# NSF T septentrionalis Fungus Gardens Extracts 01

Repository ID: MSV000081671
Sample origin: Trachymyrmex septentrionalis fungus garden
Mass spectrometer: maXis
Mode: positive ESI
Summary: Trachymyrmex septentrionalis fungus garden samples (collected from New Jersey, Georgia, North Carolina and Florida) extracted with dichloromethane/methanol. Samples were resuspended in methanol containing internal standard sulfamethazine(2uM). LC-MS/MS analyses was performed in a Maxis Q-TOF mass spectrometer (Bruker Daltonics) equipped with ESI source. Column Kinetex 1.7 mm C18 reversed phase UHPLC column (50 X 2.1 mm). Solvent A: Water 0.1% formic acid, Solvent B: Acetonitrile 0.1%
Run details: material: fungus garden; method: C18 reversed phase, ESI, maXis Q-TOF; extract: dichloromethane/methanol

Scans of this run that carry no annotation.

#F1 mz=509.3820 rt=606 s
220.1778   0.38
229.1446   0.77
245.2280   0.38
263.2395   0.40
273.2217   0.45
285.1097   0.43
286.2208   0.38
337.2668   0.75
397.2342   0.75
399.3260   1.00

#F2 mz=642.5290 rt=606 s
261.2184   0.18
263.2313   0.13
296.1815   0.52
297.1862   0.13
313.2739   1.00
317.2494   0.13
335.2595   0.25
336.2629   0.17
507.4118   0.22
573.4889   0.32

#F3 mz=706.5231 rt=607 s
306.1328   0.16
352.1391   0.11
438.2868   0.10
482.2754   0.39
559.3940   0.09
576.3848   0.08
594.3954   0.94
595.4089   0.16
596.3985   0.09
706.5250   1.00

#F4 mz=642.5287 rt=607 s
177.0859   0.14
193.1168   0.13
261.2184   0.42
296.1842   0.38
313.2741   1.00
314.2771   0.35
335.2564   0.39
467.3715   0.14
573.4880   0.43
574.4894   0.13

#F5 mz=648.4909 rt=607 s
177.0895   0.23
193.1204   0.22
337.2298   0.15
407.2758   0.53
550.3876   0.16
559.3958   1.00
560.3986   0.35
629.4670   0.16
630.4824   0.16
648.4976   0.16

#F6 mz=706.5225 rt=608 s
324.1448   0.09
438.2872   0.16
482.2707   0.21
518.3912   0.13
594.3985   0.92
595.3976   0.23
596.3949   0.10
647.4791   0.09
702.5060   0.14
706.5219   1.00

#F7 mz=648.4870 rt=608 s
177.0881   0.71
193.1206   0.57
265.1761   0.27
286.1436   0.55
337.2316   0.46
378.2244   0.51
407.2782   0.40
559.3983   1.00
560.3980   0.41
648.4960   0.22

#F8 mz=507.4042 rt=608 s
229.1428   0.72
263.1982   0.43
337.2672   0.45
356.1917   0.46
397.2278   0.64
398.2362   0.41
417.3365   0.42
435.3378   0.42
491.3677   1.00
507.4019   0.43

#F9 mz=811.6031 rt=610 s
272.1642   0.14
290.1765   0.13
316.1525   0.12
320.1520   0.11
334.1660   0.09
360.1420   0.14
362.1575   1.00
363.1643   0.23
380.1707   0.36
436.2307   0.10

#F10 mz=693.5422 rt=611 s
177.1259   0.21
227.1305   0.14
299.1237   0.14
317.1377   0.18
339.2888   0.40
351.2504   0.14
391.2587   1.00
493.3911   0.18
533.4134   0.21
615.5015   0.18

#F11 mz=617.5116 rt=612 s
177.0863   0.39
193.1208   1.00
261.2258   0.24
309.2038   0.56
337.2373   0.56
338.2347   0.29
387.3615   0.22
491.4124   0.19
615.4969   0.35
617.5095   0.95

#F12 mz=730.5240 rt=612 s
195.0992   0.18
237.0784   0.09
239.0898   0.19
257.1078   0.20
337.1467   0.06
369.2263   0.09
585.4141   0.10
618.4003   0.14
728.4999   0.10
730.5209   1.00

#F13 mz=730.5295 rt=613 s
195.1029   0.07
221.0782   0.12
237.0742   0.12
239.0896   0.34
257.1000   0.15
258.1021   0.06
545.3845   0.13
618.3949   0.06
728.5225   0.09
730.5233   1.00

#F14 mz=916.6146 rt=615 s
243.2144   0.04
333.1865   0.05
360.1871   0.05
378.1868   0.05
379.2115   0.05
621.2570   0.04
856.6043   0.06
857.5871   0.08
914.5963   0.10
916.6119   1.00

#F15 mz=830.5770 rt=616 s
260.1633   0.03
297.1288   0.03
334.1615   0.04
335.1661   0.06
718.4481   0.05
770.5541   0.05
771.5515   0.05
772.5603   0.05
828.5500   0.15
830.5718   1.00

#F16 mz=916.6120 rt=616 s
342.1704   0.04
360.1771   0.08
361.1823   0.04
378.1909   0.07
575.4120   0.05
805.5157   0.04
856.5947   0.09
857.5993   0.05
914.5939   0.06
916.6149   1.00

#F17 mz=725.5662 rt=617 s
228.0872   0.10
244.1322   0.11
248.1252   0.18
266.1334   0.08
276.1243   0.09
290.1375   0.26
294.1321   1.00
312.1449   0.30
318.1325   0.08
336.1404   0.09

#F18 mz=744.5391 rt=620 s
253.1057   0.04
281.1536   0.04
291.1422   0.05
308.1494   0.15
309.1513   0.06
321.2047   0.05
630.3930   0.04
632.4044   0.07
742.5184   0.11
744.5380   1.00

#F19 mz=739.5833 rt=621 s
234.1458   0.08
262.1442   0.11
280.1552   0.08
281.1583   0.08
288.1240   0.22
290.1438   0.16
291.1425   0.08
306.1329   0.10
308.1505   1.00
309.1613   0.10

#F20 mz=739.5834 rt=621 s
234.1520   0.07
244.1394   0.09
251.0927   0.10
262.1368   0.08
288.1215   0.07
290.1385   0.29
306.1371   0.16
308.1499   1.00
309.1534   0.13
736.4971   0.08

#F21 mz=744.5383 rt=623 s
269.1025   0.04
308.1507   0.10
309.1505   0.05
323.2202   0.02
572.3909   0.05
632.4112   0.05
684.5173   0.15
685.5186   0.09
742.5229   0.12
744.5369   1.00

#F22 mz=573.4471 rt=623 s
195.0942   0.11
233.1609   0.15
234.1684   0.16
251.1750   0.14
269.1713   0.13
317.2061   1.00
317.3204   0.11
318.2063   0.24
558.5185   0.10
573.4487   0.96

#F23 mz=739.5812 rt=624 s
216.1384   0.03
244.1343   0.05
262.1445   0.11
280.1525   0.07
288.1227   0.05
290.1365   0.12
306.1342   0.06
308.1489   1.00
309.1519   0.19
326.1595   0.03

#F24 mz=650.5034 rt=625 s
211.0591   0.49
339.2904   0.27
407.2748   0.62
475.3025   0.30
519.3654   0.65
520.3638   0.27
535.3259   0.27
588.4258   0.28
647.4488   0.84
648.4480   1.00

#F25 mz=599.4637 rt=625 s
185.0144   0.09
263.2344   0.13
279.2195   0.11
289.2155   0.11
317.2089   1.00
318.2131   0.23
319.2136   0.10
533.9783   0.09
535.3466   0.09
599.4642   0.66

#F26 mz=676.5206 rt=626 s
211.0576   0.55
267.1229   0.42
321.1646   0.30
335.1822   0.29
420.2826   0.70
433.2943   1.00
452.2754   0.47
533.3799   0.39
657.5092   0.60
676.5280   0.31

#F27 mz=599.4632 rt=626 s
174.1383   0.08
224.1747   0.09
246.2331   0.08
313.2684   0.09
317.2095   1.00
318.2108   0.26
412.1180   0.08
505.3889   0.08
545.4838   0.08
599.4633   0.93

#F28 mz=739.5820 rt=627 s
244.1323   0.10
251.0911   0.08
262.1430   0.17
280.1549   0.13
290.1385   0.16
306.1367   0.10
308.1494   1.00
309.1522   0.21
326.1589   0.11
737.4732   0.80

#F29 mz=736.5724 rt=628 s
262.1421   0.11
280.1530   0.14
288.1228   0.09
290.1386   0.17
306.1347   0.08
308.1486   1.00
309.1527   0.11
339.2892   0.14
345.1811   0.16
575.4281   0.09

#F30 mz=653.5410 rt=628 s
192.1381   0.17
220.0939   0.23
262.1074   0.72
263.1110   0.18
264.1230   1.00
265.1261   0.17
280.1147   0.36
339.2923   0.29
519.3617   0.25
520.3734   0.40
